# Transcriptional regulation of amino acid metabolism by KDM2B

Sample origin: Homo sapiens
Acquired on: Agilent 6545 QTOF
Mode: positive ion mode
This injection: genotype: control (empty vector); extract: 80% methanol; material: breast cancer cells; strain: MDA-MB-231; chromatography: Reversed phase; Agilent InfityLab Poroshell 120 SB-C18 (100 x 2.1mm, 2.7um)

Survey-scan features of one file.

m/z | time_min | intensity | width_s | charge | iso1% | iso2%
94.042 | 3.99 | 1.0e6 | 4 | - | - | -
430.082 | 3.99 | 7.1e5 | 3 | 1 | 39 | -
109.065 | 3.99 | 6.6e5 | 4 | - | - | -
93.070 | 3.99 | 6.1e5 | 5 | - | - | -
714.234 | 3.99 | 5.0e5 | 3 | 1 | 34 | -
311.008 | 3.99 | 4.2e5 | 6 | - | - | -
293.116 | 3.99 | 4.2e5 | 4 | - | - | -
534.190 | 3.99 | 3.6e5 | 3 | - | - | -
550.160 | 3.99 | 2.8e5 | 3 | - | - | -
105.070 | 3.99 | 2.5e5 | 5 | - | - | -
148.075 | 3.99 | 2.5e5 | 4 | - | - | -
385.083 | 3.99 | 2.5e5 | 3 | - | - | -
585.131 | 3.99 | 1.7e5 | 5 | - | - | -
283.013 | 3.99 | 1.7e5 | 6 | - | - | -
265.013 | 3.99 | 1.7e5 | 5 | - | - | -
415.117 | 3.99 | 1.6e5 | 3 | - | - | -
271.074 | 4.02 | 1.9e5 | 6 | - | - | -
246.144 | 4.06 | 2.9e5 | 4 | - | - | -
211.107 | 4.07 | 4.1e5 | 4 | - | - | -
120.980 | 4.07 | 2.0e5 | 70 | - | - | -
131.961 | 4.07 | 1.5e5 | 93 | - | - | -
167.971 | 4.08 | 2.0e5 | 16 | - | - | -
224.128 | 4.08 | 1.5e5 | 86 | - | - | -
543.174 | 4.11 | 8.8e5 | 5 | 1 | 22 | -
272.091 | 4.11 | 6.0e5 | 5 | 2 | 23 | -
221.092 | 4.11 | 2.8e5 | 11 | - | - | -
234.133 | 4.11 | 2.1e5 | 9 | - | - | -
127.039 | 4.12 | 4.3e5 | 204 | - | - | -
206.102 | 4.12 | 2.4e5 | 6 | - | - | -
265.121 | 4.13 | 3.6e5 | 4 | - | - | -
319.112 | 4.13 | 2.3e5 | 4 | - | - | -
232.154 | 4.14 | 1.1e6 | 4 | 1 | 10 | -
263.095 | 4.14 | 1.0e6 | 4 | 1 | 13 | -
472.239 | 4.15 | 1.7e5 | 4 | 1 | 21 | -
215.048 | 4.18 | 2.3e5 | 4 | - | - | -
159.112 | 4.19 | 1.4e6 | 233 | - | - | -
158.096 | 4.19 | 1.7e5 | 5 | - | - | -
310.127 | 4.20 | 2.4e5 | 8 | - | - | -
376.567 | 4.22 | 2.6e5 | 6 | 3 | 51 | -
295.129 | 4.24 | 3.6e5 | 4 | 1 | 24 | -
311.123 | 4.24 | 2.1e5 | 4 | - | - | -
161.981 | 4.26 | 3.8e5 | 294 | - | - | -
227.102 | 4.26 | 2.6e5 | 5 | - | - | -
268.103 | 4.26 | 2.4e5 | 291 | - | - | -
251.077 | 4.26 | 2.1e5 | 4 | - | - | -
219.134 | 4.27 | 9.9e5 | 5 | - | - | -
192.086 | 4.27 | 1.8e5 | 6 | - | - | -
151.075 | 4.27 | 1.5e5 | 42 | - | - | -
160.096 | 4.28 | 3.1e5 | 5 | - | - | -
143.106 | 4.28 | 1.5e5 | 106 | - | - | -
281.149 | 4.29 | 7.7e5 | 4 | 1 | 14 | -
102.970 | 4.29 | 2.5e5 | 66 | - | - | -
283.122 | 4.29 | 1.8e5 | 6 | - | - | -
246.144 | 4.31 | 1.1e6 | 4 | - | - | -
247.128 | 4.31 | 1.1e6 | 4 | - | - | -
261.144 | 4.31 | 3.8e5 | 5 | - | - | -
439.181 | 4.32 | 3.5e5 | 4 | 1 | 20 | -
491.143 | 4.33 | 4.6e5 | 4 | 1 | 24 | -
90.092 | 4.34 | 1.9e5 | 6 | - | - | -
158.154 | 4.34 | 1.8e5 | 66 | - | - | -
194.117 | 4.35 | 5.1e5 | 47 | - | - | -
263.069 | 4.35 | 2.1e5 | 6 | - | - | -
168.007 | 4.35 | 1.9e5 | 7 | - | - | -
103.087 | 4.35 | 1.5e5 | 59 | - | - | -
357.110 | 4.38 | 2.0e5 | 4 | 1 | 15 | -
345.110 | 4.39 | 3.4e5 | 4 | 1 | 17 | -
434.121 | 4.41 | 8.2e5 | 4 | 1 | 20 | -
483.120 | 4.41 | 7.9e5 | 4 | 1 | 16 | 10
260.160 | 4.41 | 4.2e5 | 4 | 1 | 10 | -
464.764 | 4.41 | 1.6e5 | 4 | 2 | 45 | -
449.223 | 4.43 | 2.4e5 | 4 | 1 | 19 | -
204.086 | 4.43 | 2.1e5 | 4 | - | - | -
254.068 | 4.43 | 1.5e5 | 4 | - | - | -
134.996 | 4.45 | 8.2e5 | 307 | - | - | -
352.694 | 4.46 | 2.1e5 | 4 | 2 | 37 | -
235.168 | 4.46 | 2.0e5 | 56 | - | - | -
223.107 | 4.48 | 2.1e5 | 3 | - | - | -
669.184 | 4.48 | 1.5e5 | 4 | 1 | 26 | -
245.117 | 4.50 | 6.3e5 | 6 | - | - | -
345.110 | 4.50 | 1.8e5 | 4 | - | - | -
461.209 | 4.51 | 1.1e6 | 3 | 1 | 22 | -
320.043 | 4.51 | 1.1e6 | 5 | 1 | 10 | 29
184.096 | 4.51 | 8.7e5 | 4 | - | - | -
492.138 | 4.51 | 7.4e5 | 3 | - | - | -
238.107 | 4.51 | 6.0e5 | 4 | - | - | -
90.055 | 4.51 | 4.3e5 | 6 | - | - | -
439.228 | 4.51 | 3.7e5 | 3 | 1 | 18 | -
304.069 | 4.51 | 3.6e5 | 5 | - | - | -
447.214 | 4.51 | 3.5e5 | 3 | - | - | -
307.186 | 4.51 | 3.3e5 | 5 | - | - | -
305.055 | 4.51 | 2.8e5 | 5 | - | - | -
473.209 | 4.51 | 2.7e5 | 3 | - | - | -
98.023 | 4.51 | 2.5e5 | 4 | - | - | -
518.268 | 4.51 | 2.4e5 | 3 | - | - | -
335.197 | 4.51 | 2.4e5 | 5 | - | - | -
258.074 | 4.51 | 2.2e5 | 4 | - | - | -
484.286 | 4.51 | 2.0e5 | 3 | - | - | -
191.153 | 4.51 | 1.9e5 | 7 | - | - | -
477.175 | 4.51 | 1.8e5 | 3 | - | - | -
422.248 | 4.51 | 1.7e5 | 3 | - | - | -
493.196 | 4.52 | 1.0e6 | 4 | 1 | 23 | -
290.175 | 4.52 | 8.7e5 | 6 | - | - | -
247.101 | 4.52 | 8.5e5 | 4 | 2 | 26 | -
309.005 | 4.52 | 2.8e5 | 5 | - | - | -
333.165 | 4.52 | 2.5e5 | 4 | - | - | -
367.187 | 4.52 | 2.0e5 | 5 | 1 | 18 | -
328.086 | 4.52 | 1.8e5 | 5 | - | - | -
260.129 | 4.52 | 1.7e5 | 5 | - | - | -
293.206 | 4.52 | 1.6e5 | 3 | - | - | -
346.160 | 4.54 | 2.7e5 | 4 | - | - | -
233.058 | 4.57 | 1.2e6 | 4 | - | - | -
209.101 | 4.58 | 2.8e5 | 4 | - | - | -
254.159 | 4.58 | 2.7e5 | 4 | - | - | -
226.127 | 4.58 | 1.5e5 | 4 | - | - | -
189.123 | 4.59 | 7.1e5 | 4 | - | - | -
233.149 | 4.61 | 1.0e6 | 3 | - | - | -
212.149 | 4.62 | 4.7e5 | 4 | - | - | -
218.138 | 4.62 | 2.9e5 | 5 | - | - | -
194.007 | 4.62 | 2.8e5 | 56 | - | - | -
240.180 | 4.64 | 4.8e5 | 4 | - | - | -
302.196 | 4.64 | 4.1e5 | 4 | 1 | 14 | -
152.128 | 4.65 | 9.9e5 | 4 | - | - | -
180.159 | 4.65 | 6.2e5 | 4 | - | - | -
135.101 | 4.65 | 5.5e5 | 3 | - | - | -
247.101 | 4.66 | 1.2e6 | 4 | 2 | 21 | -
243.133 | 4.66 | 4.2e5 | 5 | - | - | -
449.223 | 4.68 | 2.7e5 | 5 | 1 | 18 | -
222.112 | 4.70 | 8.1e5 | 4 | 1 | 13 | -
104.107 | 4.70 | 4.3e5 | 139 | - | - | -
158.096 | 4.70 | 1.5e5 | 7 | - | - | -
362.100 | 4.71 | 4.7e5 | 4 | 1 | 14 | -
407.159 | 4.71 | 3.6e5 | 4 | 1 | 16 | -
382.196 | 4.72 | 2.8e5 | 4 | 1 | 24 | -
366.165 | 4.76 | 1.9e5 | 4 | - | - | -
188.128 | 4.78 | 1.6e5 | 64 | - | - | -
208.063 | 4.81 | 3.5e5 | 5 | - | - | -
239.105 | 4.83 | 3.0e5 | 4 | 1 | 11 | -
231.170 | 4.84 | 2.0e5 | 4 | - | - | -
146.117 | 4.85 | 9.3e5 | 5 | 1 | 8 | -
206.102 | 4.85 | 6.0e5 | 5 | 1 | 7 | -
218.138 | 4.85 | 5.5e5 | 5 | - | - | -
384.113 | 4.85 | 1.8e5 | 4 | 1 | 16 | -
382.159 | 4.85 | 1.5e5 | 5 | 1 | 20 | -
168.007 | 4.87 | 1.8e5 | 195 | - | - | -
434.121 | 4.90 | 1.5e5 | 8 | - | - | -
311.127 | 4.91 | 1.9e5 | 4 | 1 | 16 | -
158.154 | 4.91 | 1.7e5 | 16 | - | - | -
297.111 | 4.92 | 3.7e5 | 4 | 1 | 12 | -
493.196 | 4.92 | 2.0e5 | 4 | 1 | 21 | -
234.133 | 4.96 | 2.2e5 | 34 | - | - | -
205.003 | 4.97 | 2.1e5 | 68 | - | - | -
111.044 | 4.97 | 1.7e5 | 16 | - | - | -
180.159 | 4.99 | 1.2e6 | 4 | - | - | -
135.101 | 4.99 | 1.2e6 | 4 | - | - | -
224.166 | 4.99 | 2.4e5 | 3 | - | - | -
147.065 | 4.99 | 1.5e5 | 6 | - | - | -
313.684 | 5.00 | 1.9e5 | 4 | 2 | 29 | -
143.070 | 5.00 | 1.8e5 | 20 | - | - | -
245.059 | 5.02 | 4.0e5 | 4 | - | - | -
290.116 | 5.02 | 1.6e5 | 4 | 1 | 12 | -
260.160 | 5.03 | 2.1e5 | 3 | - | - | -
288.195 | 5.05 | 3.1e5 | 328 | - | - | -
253.117 | 5.07 | 8.5e5 | 4 | 1 | 12 | -
146.117 | 5.07 | 5.4e5 | 4 | - | - | -
197.128 | 5.09 | 2.3e5 | 5 | - | - | -
113.060 | 5.10 | 3.5e5 | 13 | - | - | -
318.165 | 5.10 | 3.4e5 | 5 | - | - | -
280.128 | 5.10 | 2.8e5 | 4 | 1 | 12 | -
243.182 | 5.11 | 2.3e5 | 5 | 2 | 30 | -
367.148 | 5.12 | 6.2e5 | 6 | 1 | 18 | 3
319.149 | 5.12 | 2.0e5 | 4 | - | - | -
91.039 | 5.13 | 2.0e5 | 67 | - | - | -
293.115 | 5.13 | 1.9e5 | 4 | - | - | -
158.153 | 5.13 | 1.7e5 | 6 | - | - | -
129.054 | 5.15 | 2.3e5 | 10 | - | - | -
204.122 | 5.16 | 2.2e5 | 25 | - | - | -
200.091 | 5.19 | 3.1e5 | 4 | - | - | -
294.144 | 5.20 | 9.5e5 | 4 | - | - | -
158.083 | 5.20 | 5.4e5 | 6 | - | - | -
167.154 | 5.20 | 1.7e5 | 38 | - | - | -
118.065 | 5.22 | 1.1e6 | 3 | - | - | -
144.080 | 5.22 | 1.0e6 | 3 | - | - | -
227.078 | 5.22 | 1.0e6 | 5 | 1 | 15 | -
305.021 | 5.22 | 9.2e5 | 4 | 1 | 13 | 31
304.013 | 5.22 | 8.3e5 | 5 | - | - | -
289.049 | 5.22 | 6.2e5 | 5 | - | - | -
86.097 | 5.22 | 3.4e5 | 3 | - | - | -
250.154 | 5.22 | 3.3e5 | 4 | - | - | -
336.040 | 5.22 | 3.1e5 | 3 | - | - | -
258.008 | 5.22 | 2.0e5 | 5 | - | - | -
463.106 | 5.22 | 1.9e5 | 3 | - | - | -
462.097 | 5.22 | 1.7e5 | 3 | - | - | -
203.081 | 5.23 | 3.6e5 | 4 | - | - | -
295.165 | 5.23 | 2.6e5 | 3 | - | - | -
221.091 | 5.23 | 2.3e5 | 4 | - | - | -
237.087 | 5.23 | 1.9e5 | 4 | - | - | -
218.138 | 5.24 | 4.2e5 | 6 | - | - | -
223.107 | 5.25 | 2.1e5 | 4 | - | - | -
357.110 | 5.26 | 1.8e5 | 4 | - | - | -
311.126 | 5.26 | 1.7e5 | 4 | - | - | -
